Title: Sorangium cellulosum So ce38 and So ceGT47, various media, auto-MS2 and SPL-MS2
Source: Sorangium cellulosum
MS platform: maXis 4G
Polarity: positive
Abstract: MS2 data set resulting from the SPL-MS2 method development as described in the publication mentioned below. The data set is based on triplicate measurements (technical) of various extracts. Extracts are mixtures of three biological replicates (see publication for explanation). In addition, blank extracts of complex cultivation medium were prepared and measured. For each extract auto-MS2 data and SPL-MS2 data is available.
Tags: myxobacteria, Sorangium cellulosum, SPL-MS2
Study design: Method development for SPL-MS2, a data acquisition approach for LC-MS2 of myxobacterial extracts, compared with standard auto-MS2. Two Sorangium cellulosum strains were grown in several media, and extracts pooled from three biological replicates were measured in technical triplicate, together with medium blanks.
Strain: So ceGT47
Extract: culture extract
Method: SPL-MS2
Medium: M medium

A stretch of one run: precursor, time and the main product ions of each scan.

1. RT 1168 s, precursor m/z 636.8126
(180.041 | 76);(241.253 | 75);(267.268 | 83);(269.283 | 1000);(270.285 | 211);(285.278 | 294);(337.272 | 115);(365.244 | 108);(383.254 | 189);(495.510 | 124);(593.487 | 604);(594.490 | 228);(595.497 | 81);(622.515 | 75)

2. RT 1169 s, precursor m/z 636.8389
(211.241 | 102);(269.283 | 1000);(270.286 | 196);(285.278 | 259);(337.274 | 123);(338.276 | 78);(365.244 | 128);(383.253 | 289);(384.258 | 65);(495.513 | 119);(593.488 | 780);(594.491 | 258);(595.492 | 73);(622.517 | 129)

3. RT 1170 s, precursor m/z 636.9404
(211.243 | 124);(269.283 | 1000);(270.289 | 145);(285.278 | 366);(286.280 | 128);(337.273 | 210);(365.242 | 120);(383.254 | 339);(384.259 | 85);(495.510 | 120);(593.488 | 694);(594.493 | 332);(595.493 | 81);(622.515 | 82)

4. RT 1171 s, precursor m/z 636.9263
(211.242 | 80);(269.283 | 1000);(270.287 | 209);(285.278 | 295);(337.273 | 184);(365.243 | 88);(383.254 | 204);(384.257 | 68);(495.510 | 68);(593.489 | 742);(594.491 | 255);(595.494 | 79);(599.505 | 60);(623.520 | 55)

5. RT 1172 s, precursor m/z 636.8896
(211.241 | 84);(241.253 | 107);(267.267 | 74);(269.284 | 1000);(270.287 | 193);(285.279 | 233);(286.283 | 70);(337.273 | 239);(383.254 | 257);(384.259 | 116);(495.511 | 123);(593.489 | 616);(594.491 | 339);(622.513 | 72)

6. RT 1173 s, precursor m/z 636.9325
(211.242 | 68);(269.283 | 1000);(270.289 | 178);(285.278 | 395);(293.213 | 52);(337.273 | 213);(338.278 | 60);(365.243 | 157);(383.255 | 219);(384.259 | 72);(495.512 | 68);(593.489 | 527);(594.492 | 222);(595.493 | 53)

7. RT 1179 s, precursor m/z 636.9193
(180.041 | 60);(211.242 | 76);(241.253 | 68);(267.266 | 66);(269.284 | 1000);(270.286 | 271);(285.278 | 421);(286.281 | 102);(365.244 | 124);(383.253 | 188);(495.511 | 69);(593.488 | 588);(594.491 | 230);(595.493 | 60)

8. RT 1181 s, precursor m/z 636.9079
(180.042 | 51);(211.241 | 52);(269.283 | 1000);(270.287 | 181);(285.278 | 301);(286.282 | 52);(365.244 | 77);(383.254 | 209);(384.257 | 52);(495.514 | 117);(593.488 | 616);(594.493 | 215);(595.492 | 53);(605.465 | 44)

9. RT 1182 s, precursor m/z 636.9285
(211.242 | 157);(269.283 | 1000);(270.286 | 213);(285.278 | 475);(286.282 | 76);(365.244 | 112);(367.251 | 66);(383.255 | 384);(384.256 | 58);(495.510 | 122);(496.513 | 58);(593.489 | 794);(594.489 | 346);(595.496 | 122)

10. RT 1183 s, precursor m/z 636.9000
(211.243 | 70);(241.252 | 87);(267.267 | 80);(269.284 | 1000);(270.287 | 170);(285.277 | 280);(286.282 | 115);(365.246 | 82);(383.255 | 313);(495.513 | 135);(496.514 | 57);(593.490 | 652);(594.490 | 228);(595.495 | 93)

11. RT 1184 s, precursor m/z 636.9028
(180.042 | 46);(211.240 | 74);(241.252 | 63);(269.284 | 1000);(270.287 | 304);(285.278 | 271);(299.295 | 45);(365.244 | 83);(383.254 | 239);(384.258 | 68);(495.511 | 110);(593.486 | 535);(594.491 | 267);(595.494 | 54)

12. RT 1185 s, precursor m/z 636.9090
(211.242 | 86);(241.253 | 117);(269.284 | 1000);(270.287 | 264);(285.278 | 302);(286.285 | 52);(365.243 | 147);(383.254 | 273);(384.259 | 65);(495.512 | 86);(496.512 | 61);(593.488 | 560);(594.491 | 312);(595.492 | 57)

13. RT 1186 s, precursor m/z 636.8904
(211.242 | 35);(241.252 | 58);(267.267 | 39);(269.284 | 1000);(270.287 | 126);(285.279 | 267);(286.282 | 50);(287.296 | 39);(365.244 | 64);(383.255 | 172);(495.511 | 97);(496.520 | 47);(593.489 | 460);(594.490 | 173)

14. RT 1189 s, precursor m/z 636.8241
(173.021 | 44);(211.241 | 97);(241.252 | 59);(269.283 | 1000);(270.286 | 240);(285.279 | 271);(286.280 | 80);(365.244 | 104);(383.253 | 109);(495.512 | 80);(496.518 | 58);(593.488 | 532);(594.493 | 216);(622.514 | 48)

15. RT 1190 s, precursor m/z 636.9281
(211.243 | 70);(241.254 | 57);(269.284 | 1000);(270.287 | 145);(285.278 | 277);(286.280 | 96);(365.242 | 79);(383.254 | 227);(384.257 | 59);(495.509 | 60);(593.489 | 618);(594.491 | 228);(595.496 | 53);(622.512 | 45)

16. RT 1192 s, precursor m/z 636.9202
(211.241 | 123);(241.251 | 96);(267.266 | 63);(269.283 | 1000);(270.287 | 118);(285.278 | 458);(286.281 | 85);(365.242 | 92);(383.254 | 290);(384.260 | 71);(493.458 | 101);(495.510 | 130);(593.488 | 567);(594.491 | 269)

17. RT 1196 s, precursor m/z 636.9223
(211.241 | 151);(241.253 | 107);(269.283 | 1000);(270.287 | 207);(271.288 | 66);(285.278 | 345);(286.281 | 95);(365.244 | 113);(366.252 | 71);(383.254 | 192);(495.512 | 78);(593.489 | 705);(594.492 | 289);(595.492 | 67)

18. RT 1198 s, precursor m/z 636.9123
(241.253 | 76);(269.284 | 1000);(270.287 | 254);(285.278 | 357);(286.280 | 103);(365.242 | 84);(383.254 | 270);(493.463 | 118);(494.466 | 63);(495.513 | 88);(496.514 | 58);(593.488 | 656);(594.492 | 263);(595.499 | 58)

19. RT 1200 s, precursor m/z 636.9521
(211.241 | 83);(241.254 | 76);(269.283 | 1000);(270.289 | 178);(285.280 | 327);(286.281 | 62);(365.244 | 58);(383.253 | 163);(493.458 | 107);(494.461 | 77);(495.509 | 76);(496.516 | 55);(593.488 | 476);(594.491 | 216)

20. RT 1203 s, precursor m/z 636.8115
(180.040 | 67);(241.254 | 69);(269.283 | 1000);(270.288 | 209);(285.279 | 215);(365.242 | 122);(383.254 | 271);(493.461 | 245);(494.463 | 121);(495.474 | 72);(495.508 | 181);(593.486 | 670);(594.494 | 203);(595.494 | 61)

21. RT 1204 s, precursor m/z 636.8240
(211.241 | 93);(241.253 | 99);(269.283 | 1000);(270.286 | 234);(285.279 | 287);(286.280 | 100);(365.241 | 104);(383.254 | 222);(493.460 | 142);(494.459 | 80);(495.511 | 73);(496.517 | 70);(593.490 | 599);(594.491 | 155)

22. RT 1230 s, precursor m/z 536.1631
(281.051 | 1000);(282.051 | 335);(283.049 | 154);(299.062 | 165);(326.966 | 242);(341.017 | 118);(343.015 | 71);(344.976 | 83);(415.035 | 460);(416.036 | 127);(417.034 | 89);(503.106 | 78);(505.103 | 70);(533.487 | 74)

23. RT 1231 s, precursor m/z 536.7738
(221.083 | 113);(281.051 | 1000);(282.051 | 238);(283.048 | 152);(299.061 | 232);(300.062 | 88);(326.964 | 235);(327.966 | 52);(341.017 | 172);(342.021 | 53);(344.974 | 92);(415.035 | 321);(416.037 | 130);(417.035 | 104)
